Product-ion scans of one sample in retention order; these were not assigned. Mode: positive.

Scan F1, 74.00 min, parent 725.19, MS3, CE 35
707.3581	16
599.6328	7
581.6298	100
509.5658	9
364.9728	5

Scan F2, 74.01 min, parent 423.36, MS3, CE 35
405.3996	100
380.7952	28
365.5819	50
295.3107	28
285.2657	30
281.1555	19
269.4506	27
267.4842	10
245.3373	15
242.8497	12
231.1636	22
229.1405	20
217.2265	30
215.2639	19
207.2347	10
203.1265	66
201.0199	53
191.0700	26
189.1650	30
186.9464	31
177.1590	13
135.0537	15

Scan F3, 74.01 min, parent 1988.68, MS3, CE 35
1986.4763	73
1984.8208	40
1979.8254	15
1978.8513	17
1977.0620	12
1974.1414	100
1968.5100	70
1967.8684	6
1963.4080	7
1953.7087	5
1953.0474	9
1952.1362	39
1951.3657	28
1949.5830	10
1934.0251	73
1921.4944	6
1910.9937	10
1905.4155	9
1879.4080	15
1860.8474	9
1756.4968	9
1313.1074	8

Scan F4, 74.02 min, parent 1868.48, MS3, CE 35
1847.7950	10
1840.2750	4
1839.1921	14
1835.3519	8
1833.1084	38
1825.5082	100
1792.6068	8
1784.0427	9
1782.1227	9
1761.2318	4
1722.7288	4
1710.4729	6
1570.8842	6
1518.2092	7
1375.1844	14
1247.1406	5
618.4253	5

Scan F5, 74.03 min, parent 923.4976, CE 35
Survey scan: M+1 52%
905.2635	1
761.1395	1
760.4128	3
743.1507	23
742.4538	5
725.1898	93
679.4454	1
599.3540	26
584.8868	10
581.3241	86
567.0014	72
549.2747	11
539.0008	2
531.4575	1
441.2541	6
423.3958	100
405.4146	21
365.2550	3
363.4255	3
285.2082	1

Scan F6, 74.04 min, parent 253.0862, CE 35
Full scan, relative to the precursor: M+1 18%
239.1855	5
238.1018	19
234.9799	17
226.2059	3
225.0641	11
217.0423	4
211.1414	2
207.1346	3
197.9105	2
197.1017	16
195.2021	3
194.1411	3
185.2091	3
182.9276	2
179.1355	8
170.1209	2
167.0361	4
152.0538	7
150.9503	100
132.8860	2
128.9173	13
122.9359	3

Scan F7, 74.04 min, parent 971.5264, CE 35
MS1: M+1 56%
895.2886	100
769.0753	81

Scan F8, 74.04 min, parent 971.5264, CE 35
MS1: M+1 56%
953.6412	41
876.5607	55
856.5901	100
827.8782	14
796.7436	17
796.0677	29
331.1011	21

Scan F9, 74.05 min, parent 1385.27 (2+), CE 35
1998.2428	17
1996.0277	21
1995.2659	10
1990.8572	100
1989.5446	57
1987.0706	24
1985.7050	39
1973.2708	9
1971.1515	13
1969.3982	38
1961.6350	32
1949.2069	50
1937.9943	44
1936.5051	12
1933.8575	16
1932.4161	99
1927.3387	9
1921.4996	9
1899.6930	17
1894.7169	26
1844.5720	12
830.7423	9

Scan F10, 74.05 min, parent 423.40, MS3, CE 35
405.4880	99
395.4234	45
365.5227	27
364.2384	22
313.2713	45
299.4539	32
285.2614	20
283.4610	29
271.0845	23
269.2063	68
257.3064	23
255.2062	33
243.4300	36
229.0986	44
216.9923	21
213.1134	33
211.3941	18
203.1805	20
201.2147	100
189.0479	25
162.9641	20
121.0823	19

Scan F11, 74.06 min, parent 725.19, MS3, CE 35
639.9998	6
581.4988	100
524.4258	24
368.8536	7
321.2800	6
278.8997	14
228.9139	6

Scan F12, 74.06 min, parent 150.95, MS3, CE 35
122.9154	100
106.8547	19
53.7334	27

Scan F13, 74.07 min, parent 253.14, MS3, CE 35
238.3061	24
184.9983	59
98.2114	100

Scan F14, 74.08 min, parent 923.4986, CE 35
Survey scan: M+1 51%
761.1382	3
743.6625	1
742.9282	30
737.9312	1
725.1828	100
599.3947	20
585.0963	9
581.3270	98
567.1370	55
566.4995	8
549.3907	7
548.7902	4
509.0300	1
441.2924	9
423.4285	97
405.4005	25
365.4247	3
363.2720	1
339.0149	1
313.3024	2

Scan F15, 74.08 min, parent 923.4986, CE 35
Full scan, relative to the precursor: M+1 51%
761.0534	2
743.1429	21
742.5120	6
725.1490	100
599.3729	21
585.1275	7
584.4182	2
581.3481	70
567.0003	64
549.2642	8
441.2541	7
423.3569	77
405.3759	16
365.3421	3

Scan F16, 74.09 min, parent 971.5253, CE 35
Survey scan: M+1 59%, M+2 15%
937.1079	44
927.4986	28
890.0145	72
851.4829	61
836.3105	42
817.9733	12
801.5422	100
755.4825	28
672.9492	11
603.2914	32
588.8058	38
581.5606	19
423.4487	96

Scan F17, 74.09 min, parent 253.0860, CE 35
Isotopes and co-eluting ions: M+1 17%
251.1686	3
238.2342	14
235.2454	15
225.1873	8
217.1550	2
211.0356	5
198.0063	2
197.2283	3
194.2036	2
193.1707	2
183.0849	3
182.1319	4
179.0252	8
169.1058	3
167.2085	4
166.1521	2
156.9538	2
154.8830	2
153.0624	4
152.0196	10
151.0356	100
129.0598	6

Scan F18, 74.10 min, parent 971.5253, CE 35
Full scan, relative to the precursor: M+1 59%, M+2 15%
849.7234	60
835.9667	41
599.4474	78
303.1444	100

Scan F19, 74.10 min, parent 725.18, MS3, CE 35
599.2579	4
581.4933	100
563.7193	8
418.0881	7
405.7248	8
299.7783	44
296.1351	8
255.2195	4

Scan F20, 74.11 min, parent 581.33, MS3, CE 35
563.1730	14
553.5895	50
545.1823	16
419.4081	17
405.3748	100
403.2036	54
399.2200	24
391.4553	48
363.4641	38
323.2186	17
270.9272	19
269.2636	19
257.2162	30
254.2637	21
243.1753	17
231.3052	15
229.1330	22
217.2041	38
203.2176	35
188.8948	29
177.0571	29
175.2326	18

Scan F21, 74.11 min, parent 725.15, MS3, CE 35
707.3141	9
689.5661	1
651.4730	4
650.6141	1
599.2557	4
581.4548	100
567.3747	2
549.1115	1
537.3724	1
487.4243	3
420.9630	1
419.3087	5
405.4965	3
391.1053	1
365.3082	6
363.5591	2
351.4404	2
320.9491	1
271.3480	2
269.1437	3
255.2829	2
229.1311	2

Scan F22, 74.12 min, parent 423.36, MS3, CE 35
405.4469	100
365.4435	75
299.2838	12
295.3694	18
285.3271	17
283.2997	16
269.2878	25
259.1408	13
257.2753	15
255.1522	26
243.2593	12
231.1993	18
229.2111	18
227.2186	22
217.1214	39
215.0670	19
213.1901	13
203.1396	32
201.1783	69
189.0698	14
177.1148	15
159.1525	14

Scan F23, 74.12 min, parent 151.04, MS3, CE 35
122.8857	100
107.0604	58

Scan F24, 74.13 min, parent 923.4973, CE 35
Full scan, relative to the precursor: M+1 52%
761.2336	3
760.4100	1
743.0598	28
742.3401	5
725.1533	100
617.2455	1
599.3096	21
584.9672	10
581.3498	74
567.1631	64
566.2739	3
549.2512	8
548.6100	1
441.2582	8
423.3510	88
405.3601	16
365.4089	4

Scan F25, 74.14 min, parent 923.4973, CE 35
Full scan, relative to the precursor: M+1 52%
745.1870	32
744.2075	8
727.3719	100
726.4445	84
725.3458	28
619.2001	11
601.3984	8
600.5656	11
599.5968	12
583.3614	93
582.2873	40
581.3632	47
569.0979	58
568.0743	59
566.9609	38
548.8864	8
425.4908	27
424.4195	75
423.4006	59
405.4137	18
366.3188	8
365.1716	10

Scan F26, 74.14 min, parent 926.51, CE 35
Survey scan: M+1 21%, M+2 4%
820.6686	26
797.4095	14
746.2529	8
745.2893	26
744.0379	25
728.2405	100
727.2014	91
725.8912	8
653.3716	7
613.5684	10
585.9456	13
584.4734	44
583.4247	29
582.2253	16
581.3378	42
570.3621	28
569.3489	18
568.4155	39
441.9293	9
425.4870	42
424.4473	79
405.0586	55

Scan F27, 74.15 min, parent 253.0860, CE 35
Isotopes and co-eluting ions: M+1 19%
239.0317	4
238.1632	24
235.2152	24
225.1611	17
217.1803	12
210.1391	4
204.1771	2
197.2505	9
192.9402	2
185.0971	3
183.2074	2
181.9297	3
178.9763	2
159.1346	2
155.0006	4
152.0858	5
150.9491	100
147.1393	2
128.9644	7
123.0420	3
110.9196	2
105.0562	2

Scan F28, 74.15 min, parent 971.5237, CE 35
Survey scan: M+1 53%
838.8882	23
813.6418	30
762.0915	100
690.6231	30
600.1390	28
483.2687	26

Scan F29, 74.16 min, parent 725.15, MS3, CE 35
707.5300	3
700.9839	6
689.5298	3
651.5959	2
650.9879	7
624.8629	1
581.3574	100
549.1492	3
507.3405	5
471.5169	2
469.3832	2
463.7234	1
441.1432	3
423.1512	2
417.4421	1
405.3645	9
403.4843	6
390.9664	1
365.3428	4
351.4397	2
317.2663	2
295.3281	4

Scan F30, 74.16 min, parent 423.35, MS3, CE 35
405.4276	100
395.3455	26
365.3912	77
313.2607	20
299.2555	15
283.3185	36
269.3126	31
257.1555	18
255.2516	23
245.1414	17
243.2325	15
241.1823	22
233.1950	18
231.2198	14
229.1418	20
227.3466	22
217.1737	25
215.1701	21
203.1842	38
201.1221	93
189.0764	19
177.0810	22

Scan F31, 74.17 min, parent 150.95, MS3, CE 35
106.9420	13
51.2994	100

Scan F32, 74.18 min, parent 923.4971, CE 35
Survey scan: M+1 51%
905.0237	2
761.1716	2
743.2260	22
742.6025	7
726.1334	5
725.1681	100
599.3347	24
598.4694	2
584.9211	9
582.4831	4
581.3177	59
567.9658	1
566.9944	60
549.0866	6
441.3029	7
424.2116	3
423.2964	86
405.4477	17
365.4520	4

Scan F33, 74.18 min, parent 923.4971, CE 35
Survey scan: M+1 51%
876.5723	6
763.0293	9
745.1879	38
744.0588	7
727.3867	100
726.3602	15
601.3724	13
599.1424	11
585.4175	12
583.4391	49
582.4683	37
581.6102	10
569.2031	12
568.1331	20
567.0474	21
551.3899	16
425.4174	43
424.4731	52
423.2421	21
407.3333	16
406.4695	7
268.1386	7

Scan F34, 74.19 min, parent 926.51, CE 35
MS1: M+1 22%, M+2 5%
908.6490	66
893.9378	20
866.7214	73
782.8165	66
766.7394	10
744.4030	26
743.6856	65
728.4482	100
726.5564	23
600.5167	62
583.6921	91
582.2037	30
581.3254	42
567.8237	64
425.4244	31
424.4366	54
405.3052	82
395.9655	24
395.0175	16
389.9229	25

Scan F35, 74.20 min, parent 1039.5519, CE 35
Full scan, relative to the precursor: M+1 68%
1001.3833	51
940.3585	100
689.1993	38
441.7131	42

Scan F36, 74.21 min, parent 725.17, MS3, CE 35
707.5690	5
651.2811	2
650.5921	1
645.2537	1
599.2731	3
581.4217	100
549.3165	6
513.2849	1
503.4929	2
443.4048	4
423.2329	6
417.4576	2
411.1750	1
405.5162	2
391.3001	3
376.9486	5
365.3011	2
351.0680	5
325.2114	1
269.2895	3

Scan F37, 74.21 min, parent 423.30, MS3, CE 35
405.4638	100
395.4731	19
365.2767	61
313.3407	16
285.3069	16
283.3229	23
271.2465	13
269.1891	24
261.3506	13
257.3680	22
255.3664	18
245.2376	18
243.2335	13
231.2527	13
229.1827	19
217.2717	27
215.1531	17
203.1520	28
201.1580	79
188.9570	15
187.0330	13
173.1604	13

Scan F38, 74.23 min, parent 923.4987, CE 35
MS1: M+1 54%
877.6171	6
762.0374	11
745.5696	38
744.6205	19
727.3032	99
726.2770	63
725.1237	18
714.6924	10
688.1156	11
682.2012	16
601.3442	21
600.3428	34
587.4222	30
586.1762	7
583.3738	100
582.0634	28
581.0822	10
569.0941	72
568.1135	49
567.1123	7
551.6374	11
425.4193	58

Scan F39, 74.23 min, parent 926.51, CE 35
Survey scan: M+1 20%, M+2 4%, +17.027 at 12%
875.7121	10
872.6381	12
812.6971	8
746.3497	22
728.4626	46
727.1205	23
688.0408	12
622.4741	32
600.0233	14
584.3475	68
583.3894	21
582.5731	24
570.0935	28
568.9754	10
568.3450	11
511.1362	15
424.5035	100
423.3365	20
406.4479	34
405.1828	7

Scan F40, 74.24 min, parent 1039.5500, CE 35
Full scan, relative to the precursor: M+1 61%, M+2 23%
1021.5402	100
947.3864	97
932.2191	30
910.6847	75
512.2166	40
419.3938	54

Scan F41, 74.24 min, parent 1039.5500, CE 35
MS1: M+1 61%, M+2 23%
950.1360	44
893.7528	17
891.9806	100

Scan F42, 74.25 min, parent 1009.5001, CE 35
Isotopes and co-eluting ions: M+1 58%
897.2914	65
863.5022	47
603.6953	100
504.8627	67
461.3546	42

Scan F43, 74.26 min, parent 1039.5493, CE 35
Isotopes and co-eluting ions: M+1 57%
917.5902	100
372.6228	21

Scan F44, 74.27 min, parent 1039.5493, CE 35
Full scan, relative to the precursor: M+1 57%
1021.3381	100
888.7159	28
748.4968	18

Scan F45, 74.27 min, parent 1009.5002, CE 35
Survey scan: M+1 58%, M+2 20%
973.7402	100
863.7621	47
638.9156	84
523.1711	25
380.0319	23

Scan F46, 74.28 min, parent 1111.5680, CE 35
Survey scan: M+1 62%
1062.3254	100
1018.5217	68
947.7323	74
671.9636	96

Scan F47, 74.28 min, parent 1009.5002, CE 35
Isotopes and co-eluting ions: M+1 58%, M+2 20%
991.5188	55
948.1128	100
932.2621	83
848.6713	42
413.4794	53

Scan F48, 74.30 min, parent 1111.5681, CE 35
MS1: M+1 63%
1040.9490	83
888.3281	28
753.3130	100
690.4978	37
524.6224	59

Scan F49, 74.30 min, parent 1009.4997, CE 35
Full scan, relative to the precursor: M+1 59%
755.3993	100
535.9471	78

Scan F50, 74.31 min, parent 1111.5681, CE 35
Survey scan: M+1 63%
1076.7661	19
1074.3071	41
818.7201	80
757.5839	100
702.2722	25

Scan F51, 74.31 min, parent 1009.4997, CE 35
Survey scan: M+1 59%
803.8696	100
340.9411	42

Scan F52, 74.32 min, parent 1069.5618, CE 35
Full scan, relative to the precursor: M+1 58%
1051.2510	30
1015.2700	17
990.8815	14
983.2769	24
887.5577	42
826.9858	100
818.5747	48
784.4924	29
661.3059	36
515.0399	57
475.1966	31

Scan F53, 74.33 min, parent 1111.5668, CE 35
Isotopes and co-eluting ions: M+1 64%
1076.2434	41
862.6570	35
811.3662	100
736.6531	15
669.8176	35
497.3135	80

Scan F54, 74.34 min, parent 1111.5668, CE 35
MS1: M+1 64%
906.4475	67
896.7695	100
654.8779	42

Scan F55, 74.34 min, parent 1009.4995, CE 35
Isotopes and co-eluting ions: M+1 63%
974.1697	29
964.5892	100
746.2849	100
385.8884	67
351.9290	45

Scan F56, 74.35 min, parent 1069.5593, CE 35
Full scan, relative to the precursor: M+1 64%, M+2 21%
1050.4934	91
1011.5256	56
980.5972	28
901.3959	100
886.9789	79
692.3383	41
639.6684	26
513.5774	46

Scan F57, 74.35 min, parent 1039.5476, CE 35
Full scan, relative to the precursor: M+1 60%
986.3306	100
916.3665	31
627.9638	20
381.0071	54

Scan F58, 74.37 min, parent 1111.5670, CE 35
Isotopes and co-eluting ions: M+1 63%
855.4084	57
781.2145	71
680.3433	77
445.2763	75
423.3865	100

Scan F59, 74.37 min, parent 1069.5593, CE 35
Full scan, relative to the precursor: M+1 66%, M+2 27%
1001.2692	51
979.5315	89
818.9994	88
339.7569	100

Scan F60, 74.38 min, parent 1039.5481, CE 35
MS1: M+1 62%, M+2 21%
1023.1562	53
929.9117	36
779.9037	33
695.6455	76
515.4410	100

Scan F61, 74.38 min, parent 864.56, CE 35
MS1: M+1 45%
846.5561	78
845.8806	5
836.6891	2
828.6322	35
810.7357	7
810.0681	5
792.8221	5
786.7193	2
764.4275	100
762.4431	1
746.5246	76
745.4271	2
728.5945	20
727.9257	5
724.3804	2
706.4863	22
688.6215	10
646.3509	22
606.5056	14
575.3716	1

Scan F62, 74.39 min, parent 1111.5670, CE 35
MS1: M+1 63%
1104.3691	41
650.8103	100

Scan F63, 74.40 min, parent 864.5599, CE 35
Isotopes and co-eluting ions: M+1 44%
846.6684	100
829.2659	5
828.5096	56
810.5880	7
792.3828	4
764.5471	36
763.5598	11
750.6090	3
746.3930	44
732.6666	5
728.5240	21
710.2752	7
706.7000	1
706.0204	24
688.1663	8
646.5455	21
606.3555	11
605.1315	3

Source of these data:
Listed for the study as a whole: food metagenome, blank sample
Mass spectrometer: LTQ-FT (Thermo Fisher Scientific)
Sample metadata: food: Tofu; organism: food metagenome
Title: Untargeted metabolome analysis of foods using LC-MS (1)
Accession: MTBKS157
